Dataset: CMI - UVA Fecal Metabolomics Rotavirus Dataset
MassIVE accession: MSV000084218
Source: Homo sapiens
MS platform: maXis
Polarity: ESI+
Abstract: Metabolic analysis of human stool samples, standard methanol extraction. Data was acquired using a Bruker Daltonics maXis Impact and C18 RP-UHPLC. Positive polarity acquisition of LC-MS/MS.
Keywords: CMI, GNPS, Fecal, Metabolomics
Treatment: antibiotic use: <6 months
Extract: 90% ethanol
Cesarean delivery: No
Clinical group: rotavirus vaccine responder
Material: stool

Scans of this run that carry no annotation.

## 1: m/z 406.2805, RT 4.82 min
79.052 / 8; 81.069 / 14; 83.050 / 8; 97.100 / 27; 99.042 / 9; 104.072 / 8; 105.031 / 11; 109.105 / 9; 112.049 / 7; 115.963 / 15; 125.098 / 18; 133.976 / 7; 136.923 / 29; 149.060 / 29; 158.065 / 7; 158.103 / 7; 171.099 / 18; 172.949 / 8; 189.113 / 27; 201.147 / 57; 213.942 / 10; 227.054 / 8; 227.125 / 43; 233.117 / 9; 245.135 / 9; 271.052 / 9; 277.176 / 9; 307.115 / 9; 313.111 / 7; 331.189 / 7; 341.126 / 12; 371.182 / 7; 371.247 / 100; 372.261 / 22; 388.276 / 7; 395.712 / 8

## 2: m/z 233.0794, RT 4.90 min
105.032 / 20; 122.021 / 6; 125.987 / 4; 129.072 / 3; 159.065 / 4; 163.082 / 11; 173.068 / 5; 179.005 / 5; 197.012 / 6; 202.137 / 6; 214.110 / 6; 225.040 / 3; 233.081 / 100

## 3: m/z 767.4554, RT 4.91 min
97.103 / 8; 109.102 / 6; 116.061 / 6; 119.047 / 5; 125.094 / 7; 133.083 / 8; 150.098 / 5; 153.126 / 5; 167.109 / 9; 171.096 / 5; 223.062 / 5; 227.128 / 10; 235.129 / 5; 249.189 / 5; 252.111 / 5; 259.175 / 6; 265.110 / 6; 270.034 / 5; 277.225 / 5; 290.183 / 5; 337.105 / 13; 353.232 / 6; 354.232 / 9; 401.222 / 6; 425.718 / 6; 437.215 / 13; 449.244 / 6; 450.119 / 5; 468.239 / 6; 493.272 / 6; 523.360 / 5; 579.350 / 19; 652.303 / 5; 764.474 / 9; 765.437 / 12; 767.458 / 100

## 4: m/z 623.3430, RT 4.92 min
81.070 / 7; 97.102 / 7; 123.118 / 6; 125.095 / 12; 127.114 / 7; 149.058 / 8; 153.023 / 6; 159.079 / 6; 171.102 / 10; 186.960 / 9; 209.124 / 8; 211.066 / 8; 227.134 / 11; 243.107 / 7; 245.940 / 11; 283.101 / 6; 287.948 / 6; 293.188 / 6; 307.158 / 7; 311.154 / 6; 313.164 / 6; 331.955 / 7; 333.950 / 5; 337.102 / 8; 421.127 / 6; 421.259 / 7; 435.229 / 11; 439.271 / 6; 455.200 / 5; 540.008 / 6; 585.338 / 5; 589.388 / 6; 621.315 / 12; 621.357 / 14; 621.401 / 14; 623.343 / 100

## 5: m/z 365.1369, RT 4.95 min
79.052 / 8; 80.061 / 9; 98.974 / 6; 107.089 / 6; 110.973 / 6; 118.067 / 6; 135.050 / 9; 135.075 / 8; 144.081 / 11; 147.082 / 7; 149.009 / 9; 149.133 / 9; 157.098 / 7; 172.963 / 9; 190.018 / 8; 192.150 / 6; 193.090 / 8; 203.177 / 14; 207.107 / 7; 210.125 / 6; 212.150 / 7; 217.147 / 9; 218.039 / 8; 225.162 / 8; 226.165 / 8; 241.034 / 7; 247.103 / 8; 261.009 / 7; 268.188 / 6; 274.111 / 7; 276.093 / 7; 301.101 / 6; 305.195 / 7; 363.213 / 6; 363.298 / 6; 365.139 / 100

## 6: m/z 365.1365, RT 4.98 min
77.044 / 5; 85.086 / 8; 86.096 / 7; 95.085 / 6; 100.990 / 7; 111.075 / 6; 121.104 / 5; 129.066 / 7; 138.126 / 8; 139.044 / 6; 141.013 / 5; 144.081 / 11; 149.013 / 8; 180.988 / 6; 182.154 / 6; 183.103 / 7; 195.013 / 5; 195.141 / 8; 197.013 / 7; 206.118 / 6; 208.089 / 5; 217.149 / 7; 223.130 / 7; 243.103 / 11; 243.154 / 7; 245.066 / 6; 247.007 / 6; 247.083 / 6; 249.060 / 5; 285.015 / 8; 294.157 / 6; 318.170 / 5; 324.221 / 6; 327.037 / 7; 363.251 / 6; 365.139 / 100

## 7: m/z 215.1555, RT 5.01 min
95.084 / 2; 97.068 / 5; 116.970 / 3; 119.046 / 3; 123.079 / 3; 132.066 / 3; 149.941 / 3; 151.939 / 3; 157.073 / 7; 158.082 / 54; 158.112 / 5; 159.087 / 11; 171.095 / 7; 181.053 / 3; 199.174 / 2; 207.026 / 4; 215.156 / 100

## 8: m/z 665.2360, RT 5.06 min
87.045 / 5; 89.061 / 10; 124.080 / 5; 131.073 / 5; 133.087 / 12; 146.096 / 6; 155.097 / 6; 164.106 / 5; 177.112 / 9; 221.144 / 4; 337.107 / 69; 338.111 / 22; 351.121 / 100; 352.124 / 22; 663.423 / 4

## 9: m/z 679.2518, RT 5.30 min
337.106 / 100; 338.109 / 21; 365.137 / 57; 366.141 / 12

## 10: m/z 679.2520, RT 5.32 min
133.084 / 4; 337.107 / 100; 338.109 / 21; 339.111 / 5; 365.137 / 60; 366.141 / 7

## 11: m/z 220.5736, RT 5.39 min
77.038 / 7; 95.047 / 6; 105.034 / 100; 106.036 / 20; 129.966 / 5; 130.078 / 5; 147.980 / 6; 149.014 / 6; 160.992 / 25; 161.098 / 9; 164.820 / 6; 165.976 / 9; 168.969 / 6; 177.093 / 8; 179.003 / 29; 180.007 / 4; 182.998 / 5; 185.041 / 6; 197.013 / 23; 212.982 / 12; 213.035 / 7; 215.027 / 42; 216.093 / 6

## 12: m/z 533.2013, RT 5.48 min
105.033 / 40; 160.992 / 8; 163.076 / 35; 179.003 / 7; 197.013 / 8; 215.024 / 7; 301.110 / 21; 362.129 / 100; 363.134 / 12; 399.114 / 5; 503.137 / 14; 504.140 / 4; 521.150 / 5

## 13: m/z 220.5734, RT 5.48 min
77.038 / 8; 95.047 / 8; 105.033 / 100; 106.034 / 7; 117.001 / 5; 118.983 / 4; 147.983 / 6; 160.991 / 15; 161.991 / 5; 162.999 / 6; 163.077 / 17; 164.048 / 5; 165.991 / 5; 168.010 / 5; 179.000 / 12; 184.002 / 5; 197.014 / 22; 198.024 / 5; 215.020 / 10

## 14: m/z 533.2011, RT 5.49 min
105.033 / 38; 106.037 / 4; 160.991 / 10; 163.076 / 31; 179.002 / 10; 197.013 / 9; 215.022 / 7; 301.110 / 23; 362.128 / 100; 363.133 / 9; 399.114 / 6; 503.140 / 12; 521.149 / 7

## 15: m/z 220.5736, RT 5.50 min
81.033 / 5; 105.034 / 100; 160.969 / 4; 160.993 / 5; 163.073 / 20; 165.992 / 5; 179.004 / 15; 180.996 / 5; 197.013 / 12; 204.975 / 4; 215.024 / 23

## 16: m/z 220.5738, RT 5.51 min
77.040 / 10; 105.033 / 100; 106.038 / 10; 124.051 / 4; 147.983 / 5; 160.993 / 8; 163.076 / 14; 164.982 / 4; 179.004 / 16; 179.972 / 4; 179.999 / 5; 182.985 / 6; 197.013 / 20; 215.022 / 7; 218.069 / 6

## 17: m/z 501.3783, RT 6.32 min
85.101 / 1; 95.084 / 1; 99.043 / 1; 113.136 / 1; 133.087 / 1; 137.132 / 1; 175.001 / 1; 195.115 / 1; 196.039 / 1; 203.059 / 1; 232.006 / 1; 259.144 / 1; 259.999 / 1; 277.006 / 3; 285.297 / 1; 294.188 / 1; 301.126 / 1; 368.657 / 1; 373.229 / 1; 374.146 / 1; 397.142 / 1; 415.185 / 2; 433.151 / 1; 433.201 / 1; 434.188 / 1; 443.339 / 4; 444.340 / 1; 446.335 / 1; 451.214 / 1; 476.798 / 1; 481.308 / 1; 492.683 / 1; 498.444 / 1; 499.251 / 1; 499.354 / 1; 501.377 / 100

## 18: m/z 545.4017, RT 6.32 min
89.061 / 2; 122.098 / 1; 129.935 / 1; 133.082 / 1; 135.084 / 1; 144.063 / 1; 149.060 / 1; 159.117 / 1; 177.111 / 1; 178.118 / 1; 179.126 / 1; 189.034 / 1; 199.089 / 1; 205.021 / 1; 217.110 / 1; 219.032 / 1; 261.737 / 1; 265.171 / 1; 269.134 / 1; 271.148 / 1; 277.218 / 1; 281.204 / 1; 307.182 / 1; 310.260 / 1; 337.107 / 1; 337.279 / 1; 425.154 / 1; 435.265 / 1; 442.991 / 1; 445.957 / 1; 477.172 / 1; 487.364 / 1; 489.359 / 1; 543.336 / 1; 543.381 / 1; 545.404 / 100

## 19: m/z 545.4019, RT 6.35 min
89.060 / 1; 102.073 / 2; 113.140 / 1; 122.073 / 1; 125.095 / 2; 133.081 / 3; 133.974 / 1; 144.080 / 2; 179.119 / 1; 181.043 / 1; 182.136 / 1; 183.099 / 1; 185.131 / 2; 187.153 / 2; 189.044 / 1; 203.141 / 2; 203.180 / 1; 207.063 / 1; 218.073 / 1; 222.049 / 1; 231.121 / 1; 257.193 / 1; 289.165 / 2; 289.220 / 1; 337.109 / 4; 338.125 / 1; 375.704 / 1; 385.187 / 1; 433.309 / 1; 487.365 / 2; 497.162 / 1; 498.189 / 1; 503.320 / 2; 525.430 / 2; 543.509 / 1; 545.404 / 100

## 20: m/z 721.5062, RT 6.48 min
95.087 / 4; 97.067 / 3; 109.100 / 2; 122.104 / 3; 125.063 / 2; 125.095 / 5; 129.889 / 3; 131.073 / 3; 150.103 / 2; 170.102 / 3; 179.069 / 2; 199.159 / 3; 205.091 / 3; 209.046 / 3; 214.113 / 3; 233.117 / 3; 277.214 / 2; 337.103 / 3; 348.772 / 3; 351.211 / 2; 365.211 / 3; 381.286 / 2; 385.257 / 2; 405.187 / 4; 421.256 / 2; 435.256 / 4; 535.327 / 3; 559.399 / 3; 561.127 / 2; 639.257 / 3; 670.941 / 2; 681.899 / 3; 702.497 / 3; 719.427 / 3; 719.469 / 4; 721.510 / 100

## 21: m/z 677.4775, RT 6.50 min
80.946 / 4; 83.083 / 2; 99.114 / 2; 111.118 / 2; 159.085 / 3; 188.135 / 2; 189.041 / 2; 193.093 / 2; 193.125 / 3; 209.991 / 2; 262.122 / 2; 279.161 / 2; 280.231 / 2; 303.163 / 2; 310.178 / 3; 324.106 / 2; 333.178 / 2; 337.105 / 9; 350.217 / 2; 365.138 / 19; 366.059 / 2; 366.141 / 5; 395.354 / 2; 429.260 / 3; 454.285 / 3; 471.336 / 3; 486.362 / 2; 498.422 / 2; 505.175 / 2; 507.371 / 3; 558.313 / 2; 594.627 / 2; 642.412 / 2; 674.386 / 2; 674.521 / 3; 677.484 / 100

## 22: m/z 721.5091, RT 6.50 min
98.062 / 5; 121.063 / 2; 123.042 / 2; 125.095 / 2; 135.082 / 2; 135.979 / 2; 142.983 / 2; 159.011 / 2; 163.113 / 2; 171.112 / 2; 177.015 / 2; 181.084 / 2; 183.835 / 2; 186.128 / 2; 199.148 / 3; 209.114 / 2; 224.114 / 3; 243.049 / 3; 246.020 / 3; 247.219 / 3; 261.222 / 2; 268.099 / 2; 372.052 / 2; 374.081 / 2; 379.223 / 2; 394.003 / 3; 407.980 / 3; 429.286 / 3; 471.346 / 3; 513.290 / 2; 533.267 / 2; 597.300 / 2; 602.283 / 2; 701.534 / 2; 719.456 / 5; 721.509 / 100

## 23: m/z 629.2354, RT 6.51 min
89.059 / 16; 90.084 / 4; 99.096 / 4; 126.087 / 4; 133.087 / 20; 134.091 / 4; 138.098 / 12; 141.053 / 4; 163.078 / 6; 165.133 / 4; 170.994 / 4; 175.099 / 7; 189.015 / 7; 192.887 / 4; 193.007 / 6; 195.174 / 5; 204.915 / 4; 241.103 / 4; 261.107 / 20; 262.109 / 5; 265.161 / 5; 269.850 / 4; 317.178 / 7; 343.209 / 4; 365.224 / 5; 376.914 / 7; 381.375 / 4; 409.126 / 11; 417.047 / 4; 423.309 / 5; 507.147 / 4; 521.255 / 4; 556.965 / 6; 611.474 / 10; 613.492 / 6; 629.239 / 100

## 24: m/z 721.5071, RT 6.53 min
93.068 / 5; 109.102 / 4; 117.963 / 4; 125.095 / 3; 133.083 / 4; 134.089 / 4; 170.115 / 3; 177.061 / 4; 189.165 / 5; 200.167 / 4; 205.004 / 4; 207.134 / 7; 214.921 / 3; 243.062 / 4; 250.188 / 4; 288.905 / 4; 304.950 / 4; 307.944 / 3; 349.223 / 3; 387.168 / 3; 393.186 / 5; 394.055 / 3; 409.166 / 3; 420.223 / 4; 453.263 / 4; 534.165 / 3; 549.321 / 4; 602.408 / 3; 615.456 / 4; 714.923 / 4; 718.358 / 3; 718.506 / 6; 719.351 / 3; 719.438 / 8; 719.473 / 9; 721.511 / 100

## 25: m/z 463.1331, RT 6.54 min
117.053 / 17; 133.014 / 14; 142.991 / 17; 149.040 / 27; 153.092 / 13; 183.146 / 17; 184.990 / 15; 187.006 / 13; 191.003 / 52; 194.994 / 14; 207.032 / 63; 208.035 / 38; 209.014 / 74; 211.005 / 15; 222.879 / 13; 223.070 / 81; 224.068 / 25; 225.044 / 85; 226.043 / 28; 227.041 / 14; 229.027 / 16; 231.122 / 16; 265.021 / 29; 266.997 / 34; 267.021 / 15; 269.989 / 13; 281.053 / 43; 297.080 / 27; 299.060 / 100; 300.064 / 40; 301.058 / 37; 335.200 / 14; 355.073 / 44; 374.238 / 13; 403.069 / 15; 425.338 / 14

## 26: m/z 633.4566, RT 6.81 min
95.084 / 6; 110.974 / 7; 125.035 / 6; 139.080 / 6; 144.059 / 6; 146.977 / 6; 153.030 / 6; 157.102 / 6; 181.102 / 6; 201.132 / 6; 207.117 / 5; 226.877 / 6; 228.983 / 6; 237.132 / 6; 246.285 / 6; 270.143 / 7; 278.172 / 8; 282.972 / 7; 292.929 / 6; 300.059 / 6; 307.262 / 8; 315.182 / 6; 319.136 / 6; 332.190 / 6; 333.172 / 7; 339.187 / 6; 371.140 / 6; 396.252 / 6; 411.251 / 7; 508.348 / 7; 510.911 / 7; 583.056 / 9; 630.427 / 7; 631.264 / 6; 631.412 / 15; 633.454 / 100

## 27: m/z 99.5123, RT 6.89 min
79.997 / 16; 85.022 / 5; 88.005 / 78; 89.003 / 11; 97.010 / 100

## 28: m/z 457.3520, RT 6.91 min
85.104 / 12; 115.015 / 7; 127.075 / 9; 159.938 / 10; 180.991 / 12; 181.051 / 11; 203.109 / 5; 204.928 / 8; 206.123 / 7; 209.193 / 6; 217.195 / 10; 225.159 / 6; 233.895 / 11; 237.159 / 7; 244.141 / 9; 255.126 / 10; 261.105 / 9; 264.197 / 12; 271.162 / 6; 281.999 / 8; 298.096 / 7; 311.150 / 7; 313.281 / 7; 317.843 / 9; 354.785 / 8; 361.156 / 11; 361.789 / 6; 367.721 / 8; 368.319 / 7; 374.453 / 9; 385.320 / 8; 394.963 / 9; 403.373 / 11; 420.670 / 8; 455.362 / 14; 457.346 / 100

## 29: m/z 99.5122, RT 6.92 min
78.999 / 9; 79.995 / 6; 85.023 / 4; 88.004 / 63; 88.053 / 5; 91.002 / 5; 93.003 / 5; 97.010 / 100; 98.009 / 15

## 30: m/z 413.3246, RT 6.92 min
83.009 / 8; 83.082 / 10; 86.095 / 8; 108.086 / 3; 113.873 / 7; 125.135 / 8; 185.097 / 9; 189.120 / 5; 189.168 / 8; 191.076 / 7; 199.001 / 7; 215.176 / 9; 251.122 / 5; 252.106 / 4; 260.187 / 10; 265.111 / 10; 271.206 / 5; 272.148 / 8; 279.826 / 5; 284.131 / 9; 288.870 / 8; 299.959 / 5; 301.217 / 8; 324.892 / 6; 325.245 / 9; 328.217 / 13; 332.308 / 8; 333.224 / 5; 335.815 / 9; 337.179 / 6; 340.837 / 8; 356.335 / 7; 370.209 / 7; 393.029 / 8; 411.280 / 6; 413.325 / 100
